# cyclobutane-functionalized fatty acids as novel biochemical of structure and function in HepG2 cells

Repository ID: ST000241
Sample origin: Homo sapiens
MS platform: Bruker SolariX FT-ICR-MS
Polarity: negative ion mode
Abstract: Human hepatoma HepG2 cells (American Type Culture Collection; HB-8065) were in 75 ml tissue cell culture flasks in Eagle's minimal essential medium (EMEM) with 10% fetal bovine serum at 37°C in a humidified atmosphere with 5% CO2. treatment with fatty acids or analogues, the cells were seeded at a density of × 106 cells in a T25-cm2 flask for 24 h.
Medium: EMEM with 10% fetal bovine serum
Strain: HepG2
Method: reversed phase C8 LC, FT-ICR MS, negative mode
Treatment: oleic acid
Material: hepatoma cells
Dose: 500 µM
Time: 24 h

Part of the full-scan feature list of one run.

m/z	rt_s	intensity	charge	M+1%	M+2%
793.517	1607	1.1e5	-	-	-
1019.715	1608	1.3e5	-	-	-
832.589	1608	1.2e5	-	-	-
859.646	1614	1.3e5	-	-	-
887.542	1615	1.0e5	-	-	-
857.590	1616	9.5e4	-	-	-
859.661	1617	1.2e5	-	-	-
384.273	1621	9.5e4	-	-	-
768.490	1622	1.3e5	-	-	-
768.585	1622	1.2e5	-	-	-
646.602	1623	8.2e4	-	-	-
743.544	1625	9.6e4	-	-	-
153.719	1625	6.2e4	-	-	-
1554.075	1626	1.0e5	-	-	-
259.193	1626	6.6e4	-	-	-
701.517	1628	1.2e5	-	-	-
267.531	1629	1.3e5	-	-	-
777.512	1629	1.1e5	-	-	-
727.532	1629	1.1e5	-	-	-
844.511	1631	1.3e5	-	-	-
807.576	1631	1.3e5	-	-	-
741.512	1632	1.1e5	-	-	-
694.622	1633	1.2e5	-	-	-
855.572	1633	1.2e5	-	-	-
819.575	1633	1.1e5	-	-	-
810.508	1634	1.3e5	-	-	-
777.549	1635	1.1e5	-	-	-
805.544	1639	9.3e4	-	-	-
793.517	1640	1.2e5	-	-	-
773.564	1640	1.1e5	-	-	-
267.866	1641	6.8e4	-	-	-
714.494	1645	1.0e5	-	-	-
857.591	1646	1.0e5	-	-	-
819.575	1646	9.4e4	-	-	-
782.552	1647	1.3e5	-	-	-
846.475	1648	1.1e5	-	-	-
803.525	1650	8.6e4	-	-	-
1528.067	1653	1.0e5	1	116	-
779.536	1658	9.3e4	-	-	-
859.659	1659	1.1e5	-	-	-
385.294	1659	6.0e4	-	-	-
802.561	1659	1.2e5	1	60	-
1421.045	1660	1.2e5	-	-	-
813.527	1660	1.1e5	-	-	-
919.736	1660	1.1e5	-	-	-
838.536	1660	1.0e5	-	-	-
771.575	1662	1.3e5	-	-	-
1530.082	1662	1.2e5	-	-	-
807.575	1662	8.7e4	-	-	-
753.548	1663	1.2e5	-	-	-
819.576	1663	9.5e4	-	-	-
752.520	1663	9.2e4	-	-	-
832.590	1664	1.3e5	-	-	-
718.585	1664	7.8e4	-	-	-
359.266	1666	1.3e5	2	53	-
1528.063	1666	1.2e5	-	-	-
143.715	1666	1.1e5	-	-	-
719.570	1667	1.0e5	-	-	-
372.273	1668	1.1e5	-	-	-
1465.109	1668	1.0e5	-	-	-
770.581	1668	1.2e5	-	-	-
787.512	1669	1.3e5	-	-	-
807.532	1669	1.2e5	-	-	-
1421.045	1669	1.0e5	1	122	-
488.070	1669	8.3e4	-	-	-
981.100	1670	1.1e5	-	-	-
842.570	1671	1.2e5	-	-	-
359.779	1671	1.0e5	-	-	-
240.191	1671	7.9e4	-	-	-
765.511	1673	9.3e4	-	-	-
671.069	1675	1.3e5	-	-	-
782.520	1676	1.1e5	-	-	-
770.572	1676	1.2e5	-	-	-
769.542	1676	1.1e5	-	-	-
767.525	1679	1.1e5	-	-	-
859.660	1681	1.0e5	-	-	-
807.576	1682	9.5e4	-	-	-
802.521	1685	1.2e5	-	-	-
822.583	1686	1.2e5	-	-	-
769.543	1688	1.1e5	-	-	-
765.510	1689	1.2e5	-	-	-
816.555	1690	9.0e4	-	-	-
823.585	1690	7.9e4	-	-	-
842.571	1692	1.2e5	-	-	-
832.589	1694	9.0e4	-	-	-
671.069	1702	8.0e4	-	-	-
848.686	1702	1.0e5	-	-	-
827.085	1704	9.8e4	-	-	-
888.677	1709	1.2e5	-	-	-
443.879	1710	7.9e4	2	71	-
892.494	1716	1.1e5	-	-	-
904.735	1719	1.0e5	-	-	-
830.572	1719	1.1e5	-	-	-
743.527	1719	1.1e5	-	-	-
749.565	1721	1.2e5	-	-	-
300.597	1723	8.7e4	-	-	-
291.925	1723	6.5e4	-	-	-
827.085	1728	1.1e5	-	-	-
858.656	1729	8.3e4	-	-	-
719.528	1730	1.1e5	-	-	-
